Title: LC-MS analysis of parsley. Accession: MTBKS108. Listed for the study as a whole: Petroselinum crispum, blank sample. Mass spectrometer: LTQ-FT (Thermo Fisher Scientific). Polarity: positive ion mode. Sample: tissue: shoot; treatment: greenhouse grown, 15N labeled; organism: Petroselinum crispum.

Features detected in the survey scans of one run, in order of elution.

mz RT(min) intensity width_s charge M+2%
365.121 30.67 9.2e4 34 - -
327.165 30.74 6.2e4 14 1 -
401.201 30.77 8.7e4 22 1 -
423.183 30.77 6.9e4 22 1 -
183.086 30.77 2.2e4 24 - -
328.160 30.77 2.2e4 18 - -
497.223 30.81 5.9e4 28 1 -
514.249 30.81 4.4e4 16 1 -
482.223 30.81 4.2e4 18 1 -
479.212 30.81 3.0e4 12 1 -
624.307 30.84 2.2e4 26 - -
221.115 30.87 6.3e4 18 1 -
450.160 30.90 4.9e4 30 1 -
347.170 30.90 3.6e4 20 1 -
499.178 30.90 2.5e4 18 - -
882.286 30.90 2.4e4 12 1 -
478.249 30.94 2.8e4 16 1 -
497.163 30.97 5.2e4 12 1 7
310.186 30.97 2.2e4 10 - -
476.233 31.00 6.1e4 14 1 -
746.234 31.00 4.6e4 28 1 -
504.265 31.00 4.0e4 12 1 -
711.198 31.00 2.5e4 18 1 -
183.086 31.00 2.2e4 29 - -
468.207 31.04 2.6e4 29 - -
581.632 31.04 2.4e4 38 - -
403.136 31.14 3.2e4 25 1 -
364.196 31.14 2.7e4 35 1 -
383.210 31.14 2.3e4 30 - -
425.201 31.18 2.8e4 19 1 -
492.265 31.25 3.0e4 21 1 -
368.228 31.32 5.8e4 17 1 -
364.160 31.39 5.0e4 17 1 -
506.187 31.46 6.5e4 33 1 -
413.201 31.56 6.5e4 19 1 -
495.190 31.56 4.5e4 31 1 -
430.228 31.56 2.5e4 19 1 -
339.092 31.63 2.9e4 29 - -
547.218 31.70 4.8e4 27 - -
585.174 31.70 2.8e4 27 1 12
314.181 31.74 3.5e4 17 1 -
342.212 31.77 3.9e4 17 1 -
335.110 31.77 2.2e4 17 - -
505.204 31.84 2.5e4 15 1 -
183.086 31.84 2.3e4 68 - -
668.333 32.09 4.4e4 19 1 -
689.262 32.09 3.9e4 19 - -
368.191 32.12 2.2e4 27 - -
480.171 32.15 5.4e4 29 1 -
466.155 32.15 4.3e4 23 1 -
339.201 32.22 3.1e4 15 1 -
625.192 32.29 4.4e4 19 1 -
323.170 32.33 4.3e4 17 1 -
425.124 32.36 2.7e4 19 - -
414.197 32.36 2.6e4 19 1 -
369.158 32.40 5.0e4 17 1 -
404.195 32.40 2.4e4 17 - -
467.210 32.43 5.8e4 21 1 -
366.212 32.43 5.3e4 10 1 -
382.207 32.43 2.3e4 17 - -
624.253 32.47 2.9e4 21 - -
548.164 32.50 4.1e4 22 1 -
581.594 32.50 2.3e4 18 - -
496.239 32.54 4.8e4 20 1 -
477.124 32.57 2.4e4 26 1 -
526.198 32.57 2.2e4 24 - -
411.134 32.61 1.0e5 22 1 4
407.095 32.70 2.8e4 14 - -
395.140 32.73 3.2e4 28 - -
386.166 32.73 2.5e4 28 1 -
183.086 32.73 2.3e4 24 - -
487.199 32.77 9.5e4 24 1 -
480.244 32.77 2.5e4 16 1 -
526.220 32.90 3.4e4 31 - -
581.611 32.90 3.1e4 12 - -
613.921 32.90 2.5e4 12 - -
746.245 32.90 2.4e4 8 1 -
480.463 32.90 2.3e4 12 - -
371.191 32.94 1.0e5 17 1 -
389.215 32.94 2.3e4 17 - -
693.333 32.97 1.1e5 12 1 7
347.170 32.97 1.1e5 14 1 -
710.359 32.97 9.6e4 12 1 -
393.173 32.97 8.1e4 21 1 -
385.126 32.97 5.8e4 21 1 8
468.207 33.01 7.8e4 32 1 -
611.161 33.01 6.4e4 18 1 -
724.302 33.01 4.4e4 18 1 9
498.254 33.01 3.9e4 16 1 -
525.218 33.04 3.9e4 18 - -
591.244 33.04 3.0e4 20 - -
715.315 33.04 3.0e4 21 1 -
731.288 33.04 2.4e4 18 1 -
542.244 33.04 2.4e4 21 1 -
581.618 33.04 2.3e4 10 - -
526.229 33.04 2.2e4 10 - -
303.082 33.11 2.6e4 14 - -
738.245 33.14 2.8e4 12 1 -
536.291 33.18 2.6e4 16 1 -
270.155 33.21 8.2e4 25 1 -
520.166 33.21 5.1e4 25 1 -
355.115 33.21 3.2e4 14 1 -
253.128 33.21 2.5e4 18 - -
339.219 33.21 2.3e4 14 1 -
291.084 33.24 4.7e4 25 1 8
298.186 33.28 7.3e4 25 - -
183.086 33.31 2.3e4 70 - -
339.092 33.38 4.4e4 12 1 -
471.207 33.38 3.9e4 19 1 -
419.124 33.42 9.7e4 19 1 -
443.195 33.42 5.2e4 25 1 -
378.176 33.42 2.4e4 23 1 -
309.162 33.49 4.1e4 13 1 -
498.218 33.49 2.7e4 25 1 -
339.092 33.52 5.1e4 13 1 -
866.349 33.52 2.9e4 19 1 -
463.121 33.52 2.5e4 25 - -
498.254 33.56 3.9e4 17 1 -
299.175 33.56 3.3e4 17 1 -
525.218 33.56 2.9e4 19 - -
542.244 33.56 2.7e4 23 1 -
886.357 33.56 2.6e4 19 2 -
481.191 33.60 4.3e4 23 1 -
386.202 33.63 4.7e4 15 1 -
505.181 33.63 3.4e4 15 - -
438.197 33.63 3.3e4 23 1 -
396.186 33.70 2.9e4 21 - -
361.149 33.73 2.7e4 31 1 -
440.212 33.73 2.5e4 23 - -
379.160 33.73 2.4e4 18 1 -
366.212 33.80 6.8e4 18 1 -
490.286 33.80 2.8e4 31 1 -
462.254 33.87 9.6e4 25 1 -
581.626 33.87 2.5e4 23 - -
511.236 33.90 4.2e4 21 1 -
483.184 33.97 4.4e4 27 - -
471.126 34.04 5.0e4 19 1 -
318.155 34.04 4.2e4 12 - -
882.360 34.08 8.6e4 16 1 10
433.170 34.08 3.5e4 21 - -
774.375 34.08 3.3e4 12 1 -
380.191 34.08 3.2e4 39 1 -
279.198 34.11 3.2e4 12 1 -
639.254 34.18 8.0e4 14 1 7
318.155 34.18 5.6e4 12 1 -
635.271 34.21 3.7e4 20 1 -
531.269 34.21 3.4e4 14 1 -
183.086 34.21 2.2e4 18 - -
207.091 34.25 8.2e4 10 1 -
507.212 34.25 5.3e4 14 1 7
293.155 34.25 2.6e4 16 - -
555.269 34.28 2.9e4 24 1 -
581.595 34.28 2.7e4 12 - -
526.208 34.28 2.5e4 12 - -
650.016 34.28 2.3e4 12 - -
557.249 34.31 3.1e4 14 1 -
773.213 34.35 5.0e4 14 1 -
639.218 34.38 6.2e4 18 1 -
591.200 34.38 2.6e4 14 1 -
569.249 34.42 6.5e4 16 1 -
557.285 34.42 4.4e4 12 1 -
625.202 34.42 2.5e4 16 1 -
689.327 34.45 1.1e5 12 1 6
587.259 34.45 6.7e4 14 1 -
581.614 34.45 2.5e4 45 - -
656.268 34.48 2.6e4 14 - -
183.086 34.48 2.5e4 14 - -
526.227 34.48 2.4e4 18 - -
650.040 34.48 2.2e4 14 - -
483.243 34.52 1.2e5 14 1 -
398.202 34.52 4.4e4 16 1 -
819.260 34.52 3.6e4 12 1 -
580.317 34.52 3.5e4 16 1 -
500.270 34.55 3.3e4 16 1 -
489.137 34.58 7.5e4 18 1 6
433.170 34.58 4.5e4 18 - -
918.381 34.58 2.8e4 14 1 -
450.161 34.58 2.6e4 28 - -
397.149 34.58 2.2e4 18 1 -
415.160 34.61 8.8e4 18 1 -
529.249 34.61 8.0e4 16 1 -
546.276 34.65 3.0e4 16 1 -
498.218 34.65 2.7e4 16 1 -
581.599 34.71 3.2e4 24 - -
650.023 34.71 2.8e4 14 - -
526.214 34.74 3.0e4 26 - -
437.199 34.78 8.6e4 18 1 -
253.165 34.78 7.0e4 14 1 -
526.200 34.78 2.9e4 8 - -
690.633 34.78 2.2e4 14 - -
300.202 34.81 5.2e4 18 1 -
1076.347 34.81 3.8e4 14 1 13
650.013 34.81 3.1e4 22 - -
253.163 34.81 2.8e4 10 1 -
736.679 34.81 2.2e4 37 - -
496.203 34.84 3.9e4 22 1 -
558.240 34.84 3.1e4 16 1 -
526.207 34.84 2.9e4 22 - -
538.177 34.84 2.8e4 29 - -
374.239 34.91 7.0e4 16 1 -
